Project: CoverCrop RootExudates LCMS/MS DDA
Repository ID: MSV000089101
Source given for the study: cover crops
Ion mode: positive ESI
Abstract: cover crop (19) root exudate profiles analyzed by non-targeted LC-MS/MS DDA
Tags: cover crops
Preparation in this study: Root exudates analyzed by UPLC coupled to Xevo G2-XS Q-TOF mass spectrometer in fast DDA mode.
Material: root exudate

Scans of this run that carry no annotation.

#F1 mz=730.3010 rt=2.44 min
730.310 38
713.303 30
712.298 100
407.212 5
406.207 33
244.159 4

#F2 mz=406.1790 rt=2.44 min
245.166 5
245.155 9
244.155 100
162.078 8
144.067 13

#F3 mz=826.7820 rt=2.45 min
826.783 100
673.735 1
244.153 1

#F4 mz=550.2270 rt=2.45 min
407.217 8
407.203 5
406.206 72
244.154 100

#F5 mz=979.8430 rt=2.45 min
980.333 100
979.833 88

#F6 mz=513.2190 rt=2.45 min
270.115 10
269.112 100
251.110 6
251.099 13
127.040 5
108.050 6

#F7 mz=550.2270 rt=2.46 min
532.235 4
407.210 8
406.206 78
245.157 9
244.154 100

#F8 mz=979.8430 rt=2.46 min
980.332 97
979.832 100

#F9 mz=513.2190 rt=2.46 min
270.114 8
269.114 100
251.103 12
191.087 5

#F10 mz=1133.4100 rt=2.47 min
1133.882 76
1133.380 100
1132.879 21

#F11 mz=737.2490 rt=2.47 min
737.258 22
720.244 7
575.208 13
432.169 13
431.169 39
414.148 8
413.154 15
395.146 7
270.122 8
270.092 7
269.114 100
252.097 7
251.098 18
234.072 6

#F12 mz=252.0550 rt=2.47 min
234.077 21
234.066 14
206.080 13
204.067 86
188.072 100
175.067 44
159.068 33
146.065 19
146.057 28
132.079 29
121.050 13
120.046 77
118.064 25
117.056 40

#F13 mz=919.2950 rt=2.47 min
919.300 13
614.219 12
613.201 17
577.178 33
452.141 14
451.155 14
451.138 14
433.136 21
307.100 100
289.097 16
253.073 38
145.055 18
145.046 22
127.037 22

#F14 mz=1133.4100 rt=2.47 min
118.089 100

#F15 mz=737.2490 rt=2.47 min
737.255 37
575.225 9
575.207 12
432.178 7
432.156 17
431.166 51
413.153 24
383.147 12
270.103 12
269.116 100
269.104 35
253.066 7
251.098 19
203.087 7

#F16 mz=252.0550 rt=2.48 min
234.077 25
205.077 14
204.069 23
188.072 100
175.064 16
175.057 14
159.068 14
146.063 10
146.056 17
132.078 15
130.065 18
120.044 27
117.058 18
109.033 10

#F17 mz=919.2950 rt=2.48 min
865.268 10
613.231 7
613.187 9
547.170 9
451.150 15
433.146 19
385.109 7
308.105 8
307.102 100
271.085 12
253.072 28
241.079 10
145.049 11
127.041 22

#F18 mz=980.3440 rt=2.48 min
980.334 100
972.878 2
962.369 2
945.255 2
884.201 2
881.291 2
764.216 2
747.695 2
674.220 2
590.622 2
500.171 2
417.200 2
179.057 2
141.053 2

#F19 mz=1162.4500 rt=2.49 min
1162.435 100
1143.211 1
1142.978 1
1009.328 1
997.950 1
858.278 1
825.684 1
739.730 1
609.235 1
577.751 1
525.434 1
490.210 1
406.210 3
226.156 1

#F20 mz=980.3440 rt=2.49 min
980.336 100
975.288 4
964.376 4
964.272 5
927.433 3
825.904 3
661.683 3
642.243 3
627.197 3
602.744 3
586.178 5
567.162 3
307.100 4
303.090 3

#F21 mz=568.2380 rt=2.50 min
551.246 15
550.248 100
406.212 43
406.198 14
244.154 22

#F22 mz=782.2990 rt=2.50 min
782.308 100
756.758 3
510.207 2
486.201 3
477.216 5
477.177 2
476.213 2
406.215 11
406.193 3
315.199 2
244.159 3
244.144 2
145.046 3
127.044 2

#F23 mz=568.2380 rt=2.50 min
551.271 5
551.253 9
550.248 100
407.206 7
406.219 26
406.198 12
404.192 12
388.175 5
244.154 29
242.135 10

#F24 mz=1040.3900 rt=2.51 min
1040.378 100
1022.418 2
755.990 1
734.206 2
718.251 2
699.873 3
665.437 1
623.167 1
578.180 1
429.147 2
307.105 2
289.098 1
267.083 1
145.051 2

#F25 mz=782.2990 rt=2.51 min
782.310 100
765.731 5
739.319 6
678.718 6
673.739 6
550.256 8
549.144 9
477.214 6
476.219 5
463.183 6
407.211 6
406.221 9
287.128 7
253.075 8

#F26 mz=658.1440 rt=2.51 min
595.159 13
594.160 100
531.170 4
530.161 18
387.177 7

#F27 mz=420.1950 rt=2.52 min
245.160 6
244.154 100
162.076 6
144.069 6
72.050 4

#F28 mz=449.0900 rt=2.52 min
418.090 4
406.058 4
383.169 4
360.101 4
359.118 5
320.808 6
288.072 10
287.121 8
287.065 100
244.157 15
226.145 5
195.068 11
165.038 6
130.075 5

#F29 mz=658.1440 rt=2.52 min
595.163 18
594.160 100
531.169 5
530.188 6
530.164 16
432.113 6
368.112 4

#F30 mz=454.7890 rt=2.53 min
406.209 26
405.070 28
345.046 55
326.072 66
254.054 100
245.046 45
244.156 77
244.148 35
226.144 30
203.039 21
182.033 61
173.025 40
144.063 28
143.021 70

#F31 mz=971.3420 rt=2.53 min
971.329 73
965.286 11
666.241 11
666.108 5
665.240 49
503.184 36
361.157 6
360.155 17
359.145 100
308.116 5
253.071 7
197.091 46
145.050 8
97.034 6

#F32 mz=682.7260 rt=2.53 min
675.251 8
674.745 32
674.723 7
674.263 15
674.236 42
673.739 100
406.214 11

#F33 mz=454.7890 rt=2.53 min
407.098 12
406.215 50
352.787 18
345.052 31
335.078 13
326.073 100
263.071 33
254.054 66
245.044 21
244.154 43
218.051 16
182.031 31
173.027 58
144.068 23

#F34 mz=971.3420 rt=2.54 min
971.339 100
965.978 10
693.229 10
666.107 7
665.268 10
665.234 26
503.191 15
434.125 7
391.143 11
360.156 11
359.146 77
359.107 12
307.096 7
197.095 42

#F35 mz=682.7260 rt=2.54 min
682.724 11
675.246 6
674.742 27
674.707 6
674.240 74
673.741 100
665.240 4
521.207 5
520.693 5
406.215 8
245.120 6
244.155 5

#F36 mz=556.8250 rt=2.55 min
454.808 5
407.214 7
406.208 14
353.124 7
353.113 8
352.780 20
345.053 6
327.075 8
326.077 100
263.059 7
254.056 48
244.153 13
226.145 6
182.039 8

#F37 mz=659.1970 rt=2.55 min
557.177 18
556.848 10
455.515 7
455.484 13
455.148 28
454.815 18
406.216 18
406.199 8
353.124 15
352.785 15
327.089 8
327.080 16
326.075 100
254.050 12

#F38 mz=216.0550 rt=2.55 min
154.090 17
152.075 11
150.060 9
140.071 100
132.063 22
122.059 37
117.059 9
112.085 15
101.060 11
98.061 12
97.065 9
94.070 11
83.050 20
81.035 10

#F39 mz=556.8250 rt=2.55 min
407.221 6
406.209 17
405.075 7
353.120 14
352.784 54
327.076 6
326.077 100
263.059 6
254.067 7
254.053 40
245.051 9
244.154 14
226.145 6
182.031 9

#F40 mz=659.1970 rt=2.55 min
557.174 8
556.833 5
479.137 5
479.116 5
455.484 10
455.149 17
454.818 15
406.209 13
353.118 10
352.787 15
327.084 5
326.077 100
254.053 18
226.146 5

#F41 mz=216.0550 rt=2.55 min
170.089 16
147.082 13
144.084 17
140.072 100
122.067 16
122.058 59
118.065 12
115.053 15
112.071 19
105.057 12
96.046 16
95.051 10
80.049 18
69.074 13

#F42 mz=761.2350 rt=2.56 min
761.245 100
659.545 8
659.223 31
658.872 10
557.521 9
557.180 18
556.844 12
480.137 6
479.128 16
454.830 7
454.809 7
406.216 7
326.084 21
326.071 32

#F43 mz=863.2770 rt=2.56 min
863.274 100
845.263 4
785.704 3
761.578 6
761.234 9
659.545 3
659.210 5
658.878 4
632.174 3
557.185 4
539.190 6
479.122 12
326.068 3
317.106 3

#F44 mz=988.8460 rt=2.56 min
988.839 100
981.335 10
980.833 8
980.799 5
980.340 32
979.852 25
979.812 10
871.066 3
827.283 4
824.464 3
669.254 3
649.176 6
406.207 4
349.085 3

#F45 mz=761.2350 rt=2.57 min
761.235 100
680.738 12
673.734 15
659.547 100
633.672 19
557.525 17
552.530 24
551.844 14
515.141 29
479.125 64
455.158 32
403.776 15
326.078 86
245.044 14

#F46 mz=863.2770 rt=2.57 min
863.274 100
857.656 18
845.268 6
794.227 9
763.193 8
761.900 6
761.579 12
719.261 8
716.710 7
712.316 9
659.547 11
659.217 8
539.183 6
479.115 6

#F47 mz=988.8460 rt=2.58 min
988.834 100
981.844 6
981.198 10
980.819 11
980.336 32
979.852 19
914.291 6
799.187 5
674.683 5
449.198 13
415.144 9
406.221 11
367.140 5
160.080 6

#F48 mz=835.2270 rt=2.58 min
835.234 100
827.292 7
826.809 3
826.780 5
817.194 3
771.225 4
713.570 4
529.137 5
399.138 3
367.089 7
298.098 4
276.297 6
127.046 5
127.036 3

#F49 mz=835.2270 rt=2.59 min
835.239 100
827.784 12
826.772 13
825.511 5
638.203 5
612.254 5
529.222 12
529.134 8
321.133 6
304.112 8
285.080 6
160.070 7
127.038 6
111.051 7

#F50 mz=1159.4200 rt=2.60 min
1151.857 100
1150.870 45
1047.665 45
983.811 47
983.293 43
978.827 73
954.594 55
944.761 42
928.769 68
591.501 80
549.219 48
518.213 60
461.141 47
253.069 42

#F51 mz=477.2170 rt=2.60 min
316.198 19
315.192 100

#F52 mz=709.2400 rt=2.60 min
692.294 56
691.282 43
687.759 37
606.993 32
547.244 100
533.061 34
505.140 53
419.141 35
406.205 37
404.190 62
224.131 37
195.122 35
145.052 32
133.057 60

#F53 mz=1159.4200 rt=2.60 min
1150.364 41
1144.381 33
1093.315 32
1091.307 32
1079.398 43
985.681 61
894.922 34
869.796 36
831.913 100
781.718 34
738.252 39
563.458 42
529.171 51
325.126 80

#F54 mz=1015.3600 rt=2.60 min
991.276 46
989.780 48
981.777 58
926.827 100
926.645 88
854.782 75
787.604 48
787.294 46
736.319 85
708.868 42
693.614 44
269.125 52
237.286 54
141.059 56

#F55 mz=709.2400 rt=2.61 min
692.309 35
551.208 37
551.188 54
522.675 44
504.124 37
494.143 36
488.215 36
406.213 80
396.123 76
385.178 39
244.149 39
242.145 100
241.082 57
218.128 68

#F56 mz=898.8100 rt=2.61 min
898.808 100
867.726 1
864.278 1
712.307 1
673.735 1
646.635 1
550.249 2
520.098 1
428.234 1
406.200 1
305.099 1
288.136 1
145.053 2
97.029 1

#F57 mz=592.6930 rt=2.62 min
583.697 20
520.696 59
520.185 21
511.687 23
491.141 25
473.138 22
473.116 42
406.202 41
287.129 52
271.111 34
264.965 20
244.150 100
132.067 19
104.110 20

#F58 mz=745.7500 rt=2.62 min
745.760 100
728.325 2
727.312 5
674.732 1
673.764 2
673.736 2
501.353 1
475.215 1
426.162 1
406.208 3
244.159 3
244.146 1
159.063 1
149.062 1

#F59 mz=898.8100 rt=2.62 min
898.801 100
856.063 1
767.895 1
755.270 1
746.264 1
569.589 1
449.184 1
406.204 3
307.116 1
271.086 1
244.164 2
244.154 2
239.060 2
127.044 1

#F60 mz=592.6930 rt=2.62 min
575.313 100
549.131 39
521.179 39
491.155 60
473.140 87
247.053 37
245.156 50
244.153 84
240.091 43
239.044 40
203.049 46
127.049 43
127.042 52
127.034 47

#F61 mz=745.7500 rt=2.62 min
745.759 100
740.816 1
728.345 1
727.358 1
727.319 2
553.170 1
473.117 1
407.209 1
406.210 2
288.089 2
278.091 2
244.155 3
162.078 2
99.039 1

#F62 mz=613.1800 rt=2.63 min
491.312 13
480.140 29
319.094 22
307.098 32
253.064 14
241.074 19
241.063 12
163.061 27
145.050 100
127.047 25
127.039 74
97.035 19
97.029 26
85.032 20

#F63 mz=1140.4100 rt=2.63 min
1140.417 100
1069.944 12
1045.358 19
984.639 27
975.801 11
891.238 25
825.300 12
803.284 17
624.233 18
613.200 13
587.501 9
461.158 17
127.035 23
112.848 11

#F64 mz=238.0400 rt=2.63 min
196.088 11
156.069 20
152.070 13
142.044 11
134.100 17
121.088 15
119.045 16
114.055 100
107.050 44
84.045 39
84.039 18
81.037 15
68.051 21
68.046 12

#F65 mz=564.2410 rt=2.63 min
530.227 34
457.669 59
420.222 26
403.139 22
402.206 30
402.139 30
364.027 50
320.131 27
258.154 19
245.162 21
244.165 100
244.146 75
180.044 24
127.036 40

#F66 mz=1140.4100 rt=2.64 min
1140.418 100
1133.427 12
1132.891 14
1086.342 10
1068.788 16
1040.722 9
986.839 9
957.764 17
853.201 9
835.234 13
803.272 9
641.244 9
484.147 12
469.163 16

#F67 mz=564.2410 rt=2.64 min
532.172 12
519.206 11
501.248 9
421.133 10
420.229 18
402.164 9
401.148 12
345.061 14
244.160 100
244.146 28
217.080 10
180.092 11
163.961 12
69.011 14

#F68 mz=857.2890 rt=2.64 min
857.288 100
848.821 2
839.220 1
720.706 2
699.300 2
664.228 2
632.172 1
628.335 2
537.193 2
536.213 2
515.109 1
470.187 4
406.197 2
112.900 1

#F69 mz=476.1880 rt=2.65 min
315.212 9
315.191 97
270.126 5
244.154 100
226.145 4
187.059 7
144.065 10
127.036 4
97.035 13

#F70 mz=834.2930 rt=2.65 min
834.294 100
826.781 3
816.302 2
732.257 2
528.163 2
433.659 4
428.084 2
406.212 10
349.081 4
319.101 3
304.810 2
253.071 2
244.151 3
127.048 2

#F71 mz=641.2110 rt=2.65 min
491.170 12
435.175 12
391.157 11
344.064 14
285.116 12
285.095 13
253.072 12
159.065 100
141.055 23
127.047 26
127.039 73
113.066 23
111.049 19
109.030 13

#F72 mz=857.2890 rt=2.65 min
857.286 100
841.334 2
839.322 2
781.317 2
780.234 2
777.718 2
537.176 2
389.227 2
374.034 2
354.186 1
274.888 2
273.075 2
261.062 2
127.030 2

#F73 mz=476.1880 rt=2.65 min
406.210 8
374.084 4
315.206 17
315.190 100
244.167 31
244.154 70
174.063 9
171.081 4
162.081 11
162.074 6
144.062 10

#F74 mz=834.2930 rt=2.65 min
834.295 100
803.521 2
754.747 4
727.316 2
638.108 2
535.126 2
525.111 2
386.187 2
369.741 2
331.136 3
301.092 2
162.080 3
159.066 2
127.034 3

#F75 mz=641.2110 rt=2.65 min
575.761 11
391.153 10
289.093 21
285.097 10
197.104 15
195.130 9
160.068 13
159.067 100
159.059 35
127.043 52
127.036 28
123.008 10
111.048 30
111.043 9

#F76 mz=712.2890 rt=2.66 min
694.286 14
647.254 11
578.202 14
561.841 12
551.671 14
548.254 19
407.213 11
407.198 12
406.211 100
403.037 11
389.111 14
319.087 17
244.164 11
244.152 24

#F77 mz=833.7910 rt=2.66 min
833.796 100
829.274 4
817.190 2
802.614 2
751.735 3
726.257 2
640.718 2
633.340 2
510.159 2
501.126 4
442.219 3
366.090 2
271.072 2
141.059 2

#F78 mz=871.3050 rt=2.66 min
871.302 100
866.618 2
862.287 3
854.397 2
833.319 2
773.808 2
704.270 2
688.743 2
681.210 2
673.225 2
663.550 2
566.210 2
560.148 2
519.135 5

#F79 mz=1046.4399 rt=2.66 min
1046.437 100
884.302 9
857.301 14
797.765 18
783.907 9
731.816 7
681.688 8
579.215 7
560.179 10
556.236 8
434.128 7
385.105 7
329.091 8
321.129 8

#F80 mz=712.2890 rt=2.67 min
696.230 21
695.305 25
695.236 21
694.300 23
678.222 17
658.873 21
615.168 29
550.111 22
518.173 18
407.214 40
406.236 20
406.223 80
406.206 64
244.158 100

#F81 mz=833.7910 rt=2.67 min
833.794 100
816.395 3
816.177 3
712.278 2
680.718 5
675.224 2
672.233 2
668.819 3
644.742 5
529.190 3
493.661 2
428.191 2
376.097 3
159.062 2

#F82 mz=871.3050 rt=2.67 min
871.306 100
864.262 2
835.314 2
745.754 2
727.756 1
719.625 2
663.241 2
637.201 2
635.230 2
611.991 1
539.949 2
407.210 2
406.216 3
314.179 1

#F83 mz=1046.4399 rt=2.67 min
1046.426 100
1037.288 4
1027.516 3
988.241 6
948.825 4
857.258 4
753.208 4
520.491 4
469.151 4
406.210 4
356.873 4
127.060 4
126.058 3
99.046 5

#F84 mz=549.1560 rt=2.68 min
517.168 14
490.162 16
489.154 40
473.178 55
473.145 11
406.217 56
406.198 33
388.202 20
382.106 11
375.121 34
357.117 21
272.112 10
244.168 13
244.153 100

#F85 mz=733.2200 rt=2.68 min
572.179 8
433.892 5
429.165 4
428.149 7
428.130 9
427.159 11
427.135 76
411.130 4
266.096 11
266.077 6
265.101 15
265.082 100

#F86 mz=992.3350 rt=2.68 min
992.321 100
939.650 7
912.782 3
790.705 3
694.050 4
563.563 3
498.585 3
459.977 3
380.100 3
308.112 3
234.074 5
216.070 3
127.041 4
113.064 3

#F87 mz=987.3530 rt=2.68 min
987.353 100
969.155 4
886.288 4
696.219 6
681.283 5
681.262 8
667.198 7
660.213 6
650.174 5
628.200 4
505.103 4
432.083 4
429.153 6
347.158 6

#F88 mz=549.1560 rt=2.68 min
517.164 19
489.175 21
489.155 38
473.158 18
406.215 64
406.190 17
388.205 14
375.128 18
373.107 18
357.121 16
244.152 100
236.062 11
226.142 17
215.057 11

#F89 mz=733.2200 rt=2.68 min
716.278 8
715.286 10
634.346 10
571.187 20
571.167 15
484.225 9
427.135 100
417.172 8
267.100 14
266.085 11
265.092 46
265.078 90
215.082 15
109.042 9

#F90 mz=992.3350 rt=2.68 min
992.349 33
992.323 100
984.293 4
846.112 6
786.096 6
730.317 3
727.310 4
709.381 4
685.205 3
640.265 5
525.219 7
414.142 5
271.088 4
159.063 6

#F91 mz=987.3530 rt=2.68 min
987.344 100
979.875 8
979.835 13
881.253 5
837.699 6
803.246 5
785.227 6
535.013 7
487.126 5
453.184 6
307.105 6
273.113 7
159.062 7
155.039 6
